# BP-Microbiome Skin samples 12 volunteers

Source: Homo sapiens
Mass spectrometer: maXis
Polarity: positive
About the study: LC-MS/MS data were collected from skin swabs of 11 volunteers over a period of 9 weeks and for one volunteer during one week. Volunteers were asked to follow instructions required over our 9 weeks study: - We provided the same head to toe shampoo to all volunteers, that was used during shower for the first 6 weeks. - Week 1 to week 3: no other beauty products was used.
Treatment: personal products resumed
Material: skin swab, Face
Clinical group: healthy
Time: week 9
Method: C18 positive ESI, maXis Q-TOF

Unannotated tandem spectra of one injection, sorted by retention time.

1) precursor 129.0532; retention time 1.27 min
mass       height (%)
98.512     100
101.059    32
111.043    53
115.503    53

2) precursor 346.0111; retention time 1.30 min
mass       height (%)
172.947    51
217.159    42
231.908    54
261.710    29
267.059    34
278.010    61
296.306    5
302.018    100
303.017    36
320.139    37
330.158    34
344.008    24

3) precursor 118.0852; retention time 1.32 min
mass       height (%)
116.971    26
117.050    8
117.927    8
118.059    19
118.086    100

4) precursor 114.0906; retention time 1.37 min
mass       height (%)
94.043     20
114.090    100

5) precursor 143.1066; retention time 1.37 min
mass       height (%)
83.022     31
85.063     35
102.969    34
107.088    57
124.947    30
125.096    36
126.086    28
126.104    39
127.047    17
143.103    100

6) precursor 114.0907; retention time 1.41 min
mass       height (%)
79.019     15
114.090    100

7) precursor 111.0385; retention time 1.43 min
mass       height (%)
87.006     73
96.006     36
97.030     76
97.950     47
99.005     100

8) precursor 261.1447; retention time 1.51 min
mass       height (%)
86.098     38
115.074    51
129.104    41
132.094    43
180.892    4
199.129    20
217.091    31
243.024    42
244.138    24
245.039    18
261.148    100

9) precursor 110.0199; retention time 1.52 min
mass       height (%)
74.973     57
79.014     65
87.003     68
88.020     46
88.078     22
96.007     100
97.025     62
99.011     63
100.116    45
110.019    69

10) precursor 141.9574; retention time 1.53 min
mass       height (%)
104.949    16
107.089    100
114.095    94
119.854    73
123.137    89
139.988    76

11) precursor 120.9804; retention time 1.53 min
mass       height (%)
84.958     100
88.033     63
92.034     43
92.081     34
93.080     52
102.033    45
102.971    53
104.069    54

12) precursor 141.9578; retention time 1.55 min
mass       height (%)
82.079     60
97.057     64
97.098     100
98.974     83
104.972    67
116.059    47
125.100    90
130.992    78
140.032    75

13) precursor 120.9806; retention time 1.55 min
mass       height (%)
84.961     75
88.022     80
88.035     100
102.970    82
109.033    82
111.041    82

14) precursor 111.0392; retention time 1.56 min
mass       height (%)
77.998     70
87.004     100
88.024     61
88.119     12
96.007     67
96.076     54
97.029     75
99.015     96

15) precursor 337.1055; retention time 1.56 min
mass       height (%)
102.910    5
139.109    29
150.077    34
225.119    42
238.088    26
275.903    15
292.881    38
295.121    29
319.013    27
319.292    26
321.211    31
337.110    100

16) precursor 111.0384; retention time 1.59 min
mass       height (%)
79.019     38
87.004     100
88.023     40
89.916     46
96.008     78
96.123     17
97.036     41
99.012     53

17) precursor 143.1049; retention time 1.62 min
mass       height (%)
81.068     41
107.100    22
108.094    73
112.957    52
120.020    48
120.046    51
122.019    41
123.046    39
125.097    40
143.105    100

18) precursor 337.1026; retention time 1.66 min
mass       height (%)
107.954    57
111.074    24
136.071    73
151.099    100
165.999    95
188.074    73
193.099    76
254.049    52
258.309    78
274.917    89
276.928    83
298.906    60
299.212    10
303.342    25
308.062    86
309.033    63
313.026    44
319.273    60

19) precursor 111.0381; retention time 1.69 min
mass       height (%)
79.014     41
90.016     12
91.921     26
96.008     11
97.025     51
98.970     9
99.012     100
99.945     14
100.015    38
109.012    45

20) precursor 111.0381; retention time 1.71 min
mass       height (%)
87.793     6
90.010     56
98.511     100
100.284    32
100.417    16
103.375    19
107.516    28
108.018    44

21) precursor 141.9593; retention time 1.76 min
mass       height (%)
114.091    40
118.959    34
122.976    29
125.093    100

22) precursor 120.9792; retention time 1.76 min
mass       height (%)
84.893     71
84.960     61
88.022     90
93.068     74
97.028     100
104.071    97

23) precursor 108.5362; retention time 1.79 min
mass       height (%)
87.002     45
89.503     31
96.010     26
97.513     32
98.511     100
104.630    13

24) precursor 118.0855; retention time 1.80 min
mass       height (%)
94.136     22
118.087    100

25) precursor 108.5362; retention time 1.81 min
mass       height (%)
87.000     35
87.506     32
98.511     100
100.061    17

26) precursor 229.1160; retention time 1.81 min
mass       height (%)
84.049     62
86.095     81
97.090     38
116.069    79
118.088    46
127.075    42
140.963    39
147.118    46
159.968    44
177.974    42
183.114    100
198.056    57
205.115    23
212.112    47
213.179    12
227.278    16

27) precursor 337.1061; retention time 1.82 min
mass       height (%)
97.065     82
139.049    60
179.105    100
191.847    10
218.850    69
225.988    10
239.237    11
246.177    10
261.199    56
267.060    71
271.110    81
294.036    90
297.893    68
311.148    10
317.049    44
319.290    68
321.279    82

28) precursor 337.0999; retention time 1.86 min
mass       height (%)
194.098    36
209.928    8
225.051    45
274.001    49
278.793    29
279.062    51
282.951    100
283.024    41
290.942    33
319.134    56
334.918    73

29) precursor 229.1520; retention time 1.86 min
mass       height (%)
102.089    66
116.071    83
151.065    92
159.966    17
161.047    72
167.071    70
169.087    71
173.096    70
175.211    21
177.097    100
183.115    63
188.964    57
188.991    93
194.086    28
204.961    54
212.004    80

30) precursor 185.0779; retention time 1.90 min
mass       height (%)
113.961    29
119.946    24
123.117    14
130.967    38
142.965    16
143.953    27
143.991    20
151.065    12
160.966    26
165.109    23
166.984    25
178.970    18
185.078    100
